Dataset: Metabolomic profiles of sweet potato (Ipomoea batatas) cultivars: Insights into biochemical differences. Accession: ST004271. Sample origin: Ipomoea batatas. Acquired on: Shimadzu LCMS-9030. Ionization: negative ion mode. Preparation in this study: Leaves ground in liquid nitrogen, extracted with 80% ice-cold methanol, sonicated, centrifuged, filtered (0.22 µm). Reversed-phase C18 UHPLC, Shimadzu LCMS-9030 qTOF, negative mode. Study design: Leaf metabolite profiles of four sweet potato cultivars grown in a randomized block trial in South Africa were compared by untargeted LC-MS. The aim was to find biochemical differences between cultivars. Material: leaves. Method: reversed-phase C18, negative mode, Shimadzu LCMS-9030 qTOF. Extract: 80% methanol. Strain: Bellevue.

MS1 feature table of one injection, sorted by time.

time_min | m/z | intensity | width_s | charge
7.71 | 582.1214 | 2.0e3 | 1 | -
7.71 | 481.6734 | 1.4e3 | 4 | -
7.71 | 929.5159 | 1.4e3 | 4 | -
7.71 | 582.5377 | 1.3e3 | 4 | -
7.71 | 484.6936 | 9.4e2 | 4 | -
7.71 | 584.2017 | 3.4e3 | 10 | 1
7.71 | 481.5218 | 1.7e3 | 1 | -
7.71 | 483.9312 | 1.1e3 | 5 | -
7.71 | 481.6023 | 1.0e3 | 2 | -
7.71 | 582.2632 | 1.0e3 | 4 | 2
7.71 | 482.4028 | 1.9e3 | 2 | -
7.71 | 556.4387 | 1.6e3 | 3 | -
7.71 | 581.8891 | 1.3e3 | 2 | -
7.71 | 581.5712 | 1.3e3 | 2 | -
7.71 | 582.9088 | 1.3e3 | 2 | -
7.72 | 582.0869 | 1.4e3 | 1 | -
7.72 | 483.5135 | 1.4e3 | 4 | 3
7.72 | 582.4680 | 1.3e3 | 2 | -
7.72 | 445.8513 | 1.1e3 | 4 | -
7.72 | 445.6802 | 1.1e3 | 2 | 2
7.72 | 484.0869 | 1.0e3 | 3 | -
7.72 | 582.8655 | 1.0e3 | 2 | -
7.72 | 484.1565 | 1.7e3 | 2 | -
7.72 | 582.8282 | 1.4e3 | 2 | -
7.72 | 483.5968 | 1.1e3 | 5 | -
7.72 | 683.4675 | 3.9e3 | 42 | -
7.72 | 572.2940 | 1.7e3 | 7 | -
7.72 | 583.0270 | 1.5e3 | 1 | -
7.72 | 483.4779 | 1.1e3 | 3 | -
7.72 | 483.5439 | 1.0e3 | 5 | -
7.72 | 581.9336 | 1.0e3 | 1 | -
7.72 | 555.5408 | 9.5e2 | 2 | -
7.72 | 585.3056 | 9.4e2 | 8 | -
7.73 | 599.3123 | 1.6e3 | 5 | -
7.73 | 547.4322 | 2.0e3 | 2 | -
7.73 | 445.4641 | 1.7e3 | 1 | -
7.73 | 583.4346 | 1.6e3 | 2 | -
7.73 | 582.1328 | 1.4e3 | 4 | -
7.73 | 484.3715 | 1.0e3 | 3 | -
7.74 | 649.2894 | 3.9e3 | 6 | 1
7.74 | 484.4125 | 3.1e3 | 3 | -
7.74 | 624.2622 | 1.6e3 | 4 | -
7.74 | 556.4244 | 1.1e3 | 1 | -
7.74 | 445.6304 | 1.0e3 | 2 | -
7.74 | 481.7916 | 9.4e2 | 2 | -
7.74 | 582.0072 | 1.8e3 | 3 | -
7.74 | 624.2563 | 1.6e3 | 1 | -
7.74 | 581.9043 | 1.4e3 | 3 | -
7.74 | 483.5053 | 1.3e3 | 2 | -
7.74 | 483.6530 | 1.3e3 | 1 | 3
7.74 | 484.2238 | 1.2e3 | 2 | -
7.74 | 582.4473 | 3.0e3 | 4 | -
7.74 | 552.2648 | 1.6e3 | 7 | -
7.74 | 483.6803 | 1.6e3 | 4 | 2
7.74 | 482.3856 | 1.5e3 | 2 | -
7.74 | 277.1541 | 1.5e3 | 3 | -
7.75 | 483.8174 | 1.5e3 | 4 | -
7.75 | 535.3865 | 1.3e3 | 7 | -
7.75 | 582.2203 | 1.2e3 | 2 | -
7.75 | 583.0913 | 1.2e3 | 3 | 3
7.75 | 483.8368 | 1.4e3 | 3 | -
7.75 | 581.9963 | 1.2e3 | 2 | -
7.75 | 446.3440 | 1.2e3 | 1 | -
7.76 | 483.4063 | 3.5e3 | 10 | -
7.76 | 582.9705 | 1.0e3 | 7 | -
7.76 | 484.1526 | 9.9e2 | 1 | -
7.76 | 581.7436 | 9.4e2 | 1 | -
7.76 | 484.4045 | 1.9e3 | 2 | 2
7.76 | 447.3766 | 1.8e3 | 1 | -
7.76 | 684.4706 | 1.8e3 | 13 | -
7.76 | 447.4029 | 4.2e3 | 1 | -
7.76 | 615.2927 | 1.8e3 | 4 | -
7.77 | 581.5563 | 1.5e3 | 3 | -
7.77 | 447.9801 | 1.3e3 | 1 | -
7.77 | 582.4110 | 1.2e3 | 6 | -
7.77 | 483.9586 | 1.1e3 | 2 | -
7.77 | 484.8222 | 1.1e3 | 7 | -
7.77 | 533.2897 | 1.3e3 | 6 | -
7.77 | 255.1764 | 1.2e3 | 2 | -
7.78 | 447.8894 | 2.2e3 | 1 | -
7.78 | 484.4329 | 1.2e3 | 2 | -
7.78 | 583.0572 | 9.9e2 | 5 | -
7.78 | 582.4155 | 1.7e3 | 4 | -
7.78 | 647.2312 | 4.1e3 | 7 | 1
7.78 | 448.3659 | 3.1e3 | 2 | -
7.78 | 581.4164 | 1.4e3 | 4 | 2
7.78 | 255.1736 | 1.3e3 | 3 | -
7.78 | 582.4844 | 1.1e3 | 3 | -
7.78 | 550.3141 | 1.1e3 | 8 | -
7.78 | 582.8595 | 9.7e2 | 5 | -
7.78 | 484.0334 | 9.4e2 | 2 | -
7.79 | 582.0611 | 1.1e3 | 3 | -
7.79 | 929.5188 | 1.0e3 | 5 | -
7.79 | 857.4980 | 1.4e3 | 11 | -
7.79 | 583.4367 | 9.9e2 | 2 | -
7.79 | 953.5165 | 3.5e3 | 10 | -
7.79 | 379.2033 | 1.6e3 | 3 | -
7.79 | 915.4824 | 1.1e3 | 5 | -
7.79 | 582.2138 | 1.0e3 | 3 | -
7.80 | 893.4937 | 2.8e3 | 16 | -
7.80 | 337.2059 | 1.7e3 | 7 | -
7.80 | 932.5383 | 1.2e3 | 10 | -
7.80 | 447.4673 | 4.0e3 | 2 | -
7.80 | 582.1029 | 9.6e2 | 2 | -
7.81 | 484.3710 | 1.3e3 | 3 | -
7.81 | 582.1522 | 1.2e3 | 2 | -
7.81 | 421.3530 | 2.3e3 | 1 | -
7.81 | 954.5198 | 2.0e3 | 8 | -
7.81 | 581.4641 | 1.2e3 | 3 | -
7.81 | 587.1713 | 1.1e3 | 16 | -
7.81 | 446.8682 | 1.1e3 | 4 | -
7.82 | 355.1593 | 1.7e3 | 4 | -
7.82 | 447.4775 | 3.6e3 | 3 | -
7.82 | 449.3627 | 1.8e3 | 2 | 2
7.82 | 374.1328 | 1.6e3 | 5 | -
7.82 | 505.2108 | 1.6e3 | 7 | 1
7.82 | 601.1867 | 1.5e3 | 8 | 1
7.82 | 446.6756 | 9.4e2 | 5 | -
7.83 | 581.4248 | 1.9e3 | 3 | -
7.83 | 996.5702 | 1.5e3 | 9 | -
7.83 | 445.4309 | 1.5e3 | 4 | -
7.83 | 615.1664 | 1.4e3 | 11 | -
7.83 | 445.1714 | 1.1e3 | 1 | -
7.83 | 447.0402 | 1.1e3 | 4 | -
7.83 | 548.6944 | 9.7e2 | 6 | -
7.83 | 421.3673 | 2.5e3 | 2 | -
7.83 | 550.1830 | 2.3e3 | 23 | 1
7.83 | 894.5017 | 1.2e3 | 8 | -
7.84 | 985.4824 | 1.1e3 | 10 | -
7.84 | 444.9488 | 9.9e2 | 2 | -
7.84 | 979.4395 | 1.4e3 | 10 | -
7.84 | 445.9104 | 1.3e3 | 2 | -
7.84 | 567.2105 | 1.0e3 | 14 | -
7.85 | 448.4132 | 4.2e3 | 4 | -
7.85 | 448.9630 | 1.9e3 | 18 | -
7.85 | 445.6690 | 1.1e3 | 2 | -
7.85 | 564.1729 | 1.0e3 | 5 | -
7.85 | 547.9167 | 9.6e2 | 2 | -
7.85 | 995.5669 | 2.7e3 | 8 | -
7.85 | 445.1585 | 1.5e3 | 2 | -
7.85 | 421.3351 | 1.4e3 | 9 | -
7.85 | 445.0738 | 9.4e2 | 1 | -
7.85 | 422.3446 | 1.6e3 | 2 | -
7.85 | 548.4282 | 1.4e3 | 3 | -
7.85 | 547.7884 | 1.0e3 | 1 | -
7.86 | 895.6769 | 2.6e3 | 2 | 1
7.86 | 449.1938 | 2.4e3 | 20 | -
7.86 | 449.6019 | 2.3e3 | 3 | -
7.86 | 978.4360 | 2.1e3 | 12 | -
7.86 | 445.3568 | 1.1e3 | 1 | -
7.86 | 444.2899 | 1.0e3 | 2 | -
7.86 | 446.3566 | 9.9e2 | 4 | -
7.86 | 446.5625 | 9.6e2 | 2 | -
7.86 | 448.5404 | 3.8e3 | 21 | -
7.86 | 448.9389 | 1.8e3 | 5 | -
7.86 | 449.4886 | 1.2e3 | 10 | -
7.86 | 444.1902 | 1.2e3 | 1 | -
7.86 | 448.8873 | 2.5e3 | 20 | 3
7.86 | 450.0690 | 1.8e3 | 16 | -
7.86 | 547.4058 | 9.8e2 | 3 | -
7.87 | 883.5132 | 1.8e3 | 8 | 1
7.87 | 895.6982 | 1.6e3 | 5 | -
7.87 | 447.0101 | 1.4e3 | 1 | -
7.87 | 446.1812 | 1.3e3 | 3 | -
7.87 | 445.4637 | 1.3e3 | 1 | -
7.87 | 695.3218 | 1.2e3 | 15 | -
7.87 | 449.9044 | 1.2e3 | 6 | -
7.87 | 480.3015 | 1.1e3 | 12 | -
7.87 | 449.5980 | 2.9e3 | 7 | -
7.87 | 449.7477 | 2.4e3 | 2 | -
7.87 | 445.5351 | 1.8e3 | 3 | -
7.87 | 483.3782 | 1.4e3 | 2 | -
7.87 | 449.7789 | 1.3e3 | 12 | -
7.87 | 582.4495 | 9.5e2 | 3 | -
7.88 | 447.6202 | 4.0e3 | 8 | -
7.88 | 448.5907 | 3.9e3 | 20 | -
7.88 | 445.3463 | 2.3e3 | 1 | 2
7.88 | 448.9914 | 2.1e3 | 20 | -
7.88 | 450.0357 | 1.5e3 | 18 | -
7.88 | 421.5064 | 9.5e2 | 2 | -
7.88 | 451.0822 | 9.4e2 | 19 | -
7.88 | 444.1357 | 1.5e3 | 2 | -
7.88 | 450.0046 | 1.1e3 | 19 | -
7.88 | 449.0556 | 2.6e3 | 19 | 3
7.88 | 445.3152 | 1.5e3 | 4 | -
7.88 | 563.1729 | 1.4e3 | 14 | -
7.88 | 546.2337 | 1.4e3 | 13 | -
7.88 | 581.4173 | 1.3e3 | 4 | -
7.88 | 449.8309 | 1.3e3 | 11 | -
7.88 | 446.3445 | 1.2e3 | 2 | -
7.88 | 450.5648 | 1.1e3 | 12 | -
7.88 | 450.6170 | 1.1e3 | 20 | -
7.88 | 653.3029 | 9.8e2 | 7 | -
7.89 | 449.6309 | 2.4e3 | 20 | -
7.89 | 421.8355 | 1.9e3 | 1 | -
7.89 | 896.6586 | 1.6e3 | 2 | 1
7.89 | 449.3684 | 1.5e3 | 9 | -
7.89 | 896.7208 | 1.1e3 | 2 | -
7.89 | 448.5657 | 3.2e3 | 19 | -
7.89 | 451.0539 | 9.7e2 | 20 | -
7.90 | 448.6455 | 4.0e3 | 19 | -
7.90 | 448.7657 | 3.9e3 | 20 | -
7.90 | 448.8566 | 3.3e3 | 19 | -
7.90 | 449.5438 | 1.5e3 | 10 | -
7.90 | 445.4530 | 1.4e3 | 4 | -
7.90 | 896.7052 | 1.4e3 | 4 | -
7.90 | 421.4755 | 1.1e3 | 3 | -
7.90 | 422.7043 | 1.1e3 | 3 | -
7.90 | 445.5135 | 1.0e3 | 2 | -
7.90 | 450.6437 | 1.0e3 | 20 | -
7.90 | 449.9350 | 9.8e2 | 12 | -
7.90 | 447.9436 | 3.9e3 | 19 | -
7.90 | 280.2367 | 3.0e3 | 18 | -
7.90 | 447.6389 | 2.8e3 | 9 | -
7.90 | 449.1414 | 2.5e3 | 7 | -
7.90 | 931.5346 | 2.4e3 | 11 | -
7.90 | 898.5226 | 2.3e3 | 10 | -
7.90 | 448.7935 | 4.1e3 | 11 | -
7.90 | 483.3945 | 2.4e3 | 2 | -
7.90 | 451.2562 | 1.5e3 | 13 | -
7.90 | 449.7575 | 1.4e3 | 4 | -
7.90 | 445.0650 | 1.3e3 | 2 | -
7.90 | 450.5904 | 1.2e3 | 20 | -
7.90 | 920.5048 | 1.1e3 | 10 | -
7.90 | 869.6503 | 1.0e3 | 1 | -
7.91 | 479.2986 | 4.1e3 | 13 | -
7.91 | 449.8044 | 1.4e3 | 10 | -
7.91 | 545.2301 | 4.1e3 | 13 | -
7.91 | 449.6617 | 2.8e3 | 18 | -
7.91 | 449.7152 | 2.2e3 | 16 | -
7.91 | 449.5669 | 2.1e3 | 12 | -
7.91 | 450.1034 | 2.0e3 | 18 | -
7.91 | 446.8694 | 1.7e3 | 3 | -
7.91 | 547.4326 | 1.6e3 | 4 | -
7.91 | 896.6803 | 1.4e3 | 1 | -
7.91 | 451.0208 | 1.1e3 | 19 | 3
7.91 | 445.3389 | 1.1e3 | 2 | 2
7.92 | 421.5561 | 1.3e3 | 2 | 3
7.92 | 449.9763 | 1.3e3 | 4 | -
7.92 | 446.9355 | 1.1e3 | 4 | -
7.92 | 445.5725 | 9.6e2 | 1 | -
7.92 | 448.5134 | 3.8e3 | 20 | 1
7.92 | 449.7409 | 2.0e3 | 6 | -
7.92 | 449.3513 | 1.8e3 | 6 | 3
7.92 | 449.1659 | 2.4e3 | 13 | -
7.92 | 448.4872 | 2.4e3 | 19 | -
7.92 | 422.3371 | 1.4e3 | 3 | -
7.92 | 422.0166 | 9.5e2 | 5 | -
7.93 | 449.0889 | 2.8e3 | 21 | -
7.93 | 450.1378 | 1.7e3 | 20 | -
7.93 | 445.4927 | 1.4e3 | 2 | -
7.93 | 449.9612 | 9.8e2 | 2 | -
7.93 | 445.1897 | 1.5e3 | 2 | -
7.93 | 450.1712 | 1.3e3 | 19 | -
7.93 | 253.2176 | 1.2e3 | 13 | -
7.93 | 422.3582 | 1.8e3 | 2 | -
7.93 | 450.5394 | 1.3e3 | 13 | -
7.93 | 422.3870 | 1.3e3 | 2 | -
7.93 | 421.4307 | 1.1e3 | 2 | -
7.93 | 446.1927 | 1.0e3 | 2 | -
7.94 | 578.2196 | 1.3e3 | 14 | -
7.94 | 444.0986 | 9.4e2 | 1 | -
7.94 | 421.6698 | 1.6e3 | 5 | -
7.94 | 422.6329 | 1.5e3 | 5 | -
7.94 | 421.4635 | 1.3e3 | 2 | -
7.94 | 445.9869 | 9.9e2 | 2 | 3
7.95 | 422.3263 | 1.2e3 | 2 | -
7.95 | 447.0648 | 1.2e3 | 4 | -
7.95 | 961.6037 | 1.2e3 | 9 | -
7.95 | 422.0616 | 1.2e3 | 2 | -
7.95 | 447.6387 | 2.6e3 | 12 | -
7.95 | 450.5015 | 1.1e3 | 3 | -
7.95 | 895.6406 | 1.0e3 | 2 | -
7.95 | 449.4568 | 1.0e3 | 17 | -
7.95 | 421.5820 | 1.3e3 | 3 | -
7.95 | 519.2151 | 1.2e3 | 6 | -
7.96 | 960.6014 | 3.3e3 | 9 | -
7.96 | 598.3094 | 2.1e3 | 6 | 1
7.96 | 421.6645 | 1.2e3 | 2 | 3
7.96 | 447.1469 | 1.7e3 | 1 | -
7.96 | 421.7812 | 1.2e3 | 5 | -
7.96 | 421.9407 | 9.4e2 | 2 | -
7.97 | 509.2894 | 1.3e3 | 6 | -
7.97 | 421.5981 | 1.8e3 | 2 | -
7.97 | 445.1192 | 1.6e3 | 3 | -
7.97 | 447.0843 | 1.0e3 | 4 | -
7.97 | 445.5480 | 1.0e3 | 3 | 2
7.97 | 913.5917 | 9.8e2 | 9 | -
7.97 | 447.4746 | 3.5e3 | 9 | -
7.97 | 421.8984 | 1.8e3 | 3 | -
7.98 | 421.4673 | 1.3e3 | 1 | -
7.98 | 619.2575 | 4.1e3 | 6 | 1
7.98 | 422.3388 | 1.9e3 | 3 | -
7.99 | 447.1046 | 1.5e3 | 3 | -
7.99 | 422.1777 | 1.1e3 | 3 | -
8.00 | 583.2273 | 2.9e3 | 13 | -
8.00 | 421.7342 | 1.8e3 | 1 | -
8.00 | 895.6777 | 2.3e3 | 2 | -
8.01 | 421.4728 | 1.8e3 | 3 | 3
8.01 | 551.1810 | 9.4e2 | 8 | -
8.01 | 185.0220 | 3.8e3 | 12 | -
8.01 | 444.8486 | 9.5e2 | 3 | -
8.02 | 280.1695 | 4.0e3 | 2 | -
8.02 | 963.3827 | 1.3e3 | 9 | 1
8.02 | 445.6142 | 1.1e3 | 2 | -
8.02 | 869.6720 | 9.4e2 | 2 | -
8.02 | 421.7820 | 1.8e3 | 1 | -
8.02 | 449.7470 | 1.8e3 | 2 | -
8.02 | 949.5678 | 1.4e3 | 6 | 1
8.02 | 896.6420 | 9.5e2 | 6 | -
8.02 | 436.2563 | 2.1e3 | 6 | -
8.02 | 422.3871 | 1.2e3 | 1 | -
8.03 | 447.1470 | 3.7e3 | 3 | -
8.03 | 449.3959 | 1.4e3 | 4 | -
8.03 | 449.4881 | 1.2e3 | 7 | -
8.03 | 421.5015 | 9.6e2 | 2 | -
8.03 | 447.6200 | 3.5e3 | 4 | -
8.03 | 134.8945 | 1.4e3 | 23 | -
8.03 | 449.1206 | 3.3e3 | 6 | -
8.03 | 421.8763 | 1.6e3 | 3 | -
8.03 | 445.5468 | 1.5e3 | 2 | -
8.03 | 445.1810 | 1.4e3 | 2 | -
8.04 | 448.1450 | 2.8e3 | 6 | -
8.04 | 450.5396 | 1.1e3 | 5 | -
8.04 | 341.1995 | 2.4e3 | 7 | -
8.04 | 896.6806 | 2.2e3 | 2 | -
8.04 | 449.7406 | 1.8e3 | 9 | -
8.04 | 422.3210 | 1.3e3 | 1 | -
8.04 | 421.4405 | 1.3e3 | 3 | -
8.04 | 421.7571 | 1.1e3 | 3 | -
8.05 | 895.6571 | 2.0e3 | 6 | -
8.05 | 588.1802 | 1.9e3 | 13 | 1
8.05 | 952.4226 | 1.0e3 | 18 | -
8.05 | 517.2467 | 1.0e3 | 32 | -
8.05 | 448.4437 | 2.0e3 | 6 | -
8.05 | 381.2326 | 1.9e3 | 6 | 1
8.05 | 489.2785 | 1.0e3 | 5 | -
8.05 | 448.4129 | 4.1e3 | 10 | 2
8.05 | 531.1778 | 1.5e3 | 7 | -
8.05 | 610.0929 | 1.0e3 | 12 | -
8.06 | 311.1691 | 1.2e3 | 10 | -
8.06 | 608.0949 | 1.0e3 | 13 | -
8.06 | 421.5830 | 1.3e3 | 2 | -
8.06 | 896.6582 | 1.2e3 | 3 | -
8.07 | 568.1508 | 3.2e3 | 13 | 1
8.07 | 445.6757 | 1.1e3 | 2 | -
8.07 | 445.4221 | 1.0e3 | 2 | -
8.07 | 445.3090 | 9.8e2 | 3 | -
8.07 | 445.5735 | 9.5e2 | 3 | -
8.07 | 447.4777 | 3.3e3 | 5 | -
8.07 | 567.1548 | 2.9e3 | 14 | -
8.07 | 895.6991 | 1.5e3 | 4 | -
8.07 | 445.5911 | 9.4e2 | 2 | -
8.08 | 530.1756 | 4.0e3 | 12 | -
8.08 | 462.2719 | 2.1e3 | 8 | 1
8.08 | 421.8255 | 1.8e3 | 3 | -
8.08 | 449.3914 | 1.4e3 | 4 | -
8.08 | 421.4320 | 1.2e3 | 1 | -
8.08 | 421.8055 | 1.1e3 | 3 | -
8.08 | 447.1863 | 3.2e3 | 6 | -
8.09 | 489.2553 | 1.1e3 | 3 | -
8.09 | 421.9137 | 9.5e2 | 5 | -
8.09 | 479.2253 | 2.9e3 | 5 | -
8.09 | 421.4649 | 1.7e3 | 2 | -
8.09 | 422.0131 | 1.2e3 | 3 | -
8.09 | 447.4664 | 4.0e3 | 2 | -
8.09 | 421.6989 | 1.8e3 | 1 | -
8.09 | 572.1185 | 1.2e3 | 11 | -
8.09 | 422.7610 | 1.1e3 | 13 | -
8.09 | 421.9881 | 1.1e3 | 2 | -
8.09 | 422.5113 | 1.1e3 | 14 | -
8.09 | 421.5386 | 1.0e3 | 4 | -
8.09 | 870.6662 | 9.9e2 | 2 | -
8.10 | 895.6802 | 1.7e3 | 1 | -
8.10 | 422.7326 | 1.4e3 | 10 | -
8.10 | 449.7587 | 1.3e3 | 6 | -
8.10 | 422.4864 | 1.2e3 | 13 | -
8.10 | 445.5994 | 1.1e3 | 2 | -
8.10 | 481.2237 | 1.6e3 | 5 | -
8.11 | 504.1596 | 1.7e3 | 9 | -
8.11 | 449.3680 | 1.3e3 | 8 | -
8.11 | 872.5067 | 1.3e3 | 9 | -
8.11 | 541.1390 | 1.3e3 | 14 | -
8.11 | 421.7450 | 2.8e3 | 2 | -
8.11 | 421.8517 | 2.1e3 | 3 | -
8.11 | 422.4605 | 1.4e3 | 22 | -
8.11 | 422.5356 | 1.2e3 | 23 | -
8.11 | 303.2004 | 1.2e3 | 8 | -
8.11 | 423.0492 | 1.1e3 | 5 | -
8.11 | 445.3903 | 9.4e2 | 2 | -
8.12 | 447.1316 | 2.1e3 | 1 | -
8.12 | 837.4855 | 1.6e3 | 38 | -
8.12 | 422.5888 | 1.4e3 | 10 | 3
8.12 | 519.1681 | 1.6e3 | 8 | -
8.13 | 480.2271 | 1.3e3 | 7 | -
8.13 | 447.5671 | 2.0e3 | 4 | -
8.14 | 421.7596 | 1.8e3 | 1 | -
8.14 | 422.6586 | 1.2e3 | 16 | -
8.14 | 447.7766 | 3.3e3 | 4 | -
8.14 | 421.6712 | 2.0e3 | 4 | 3
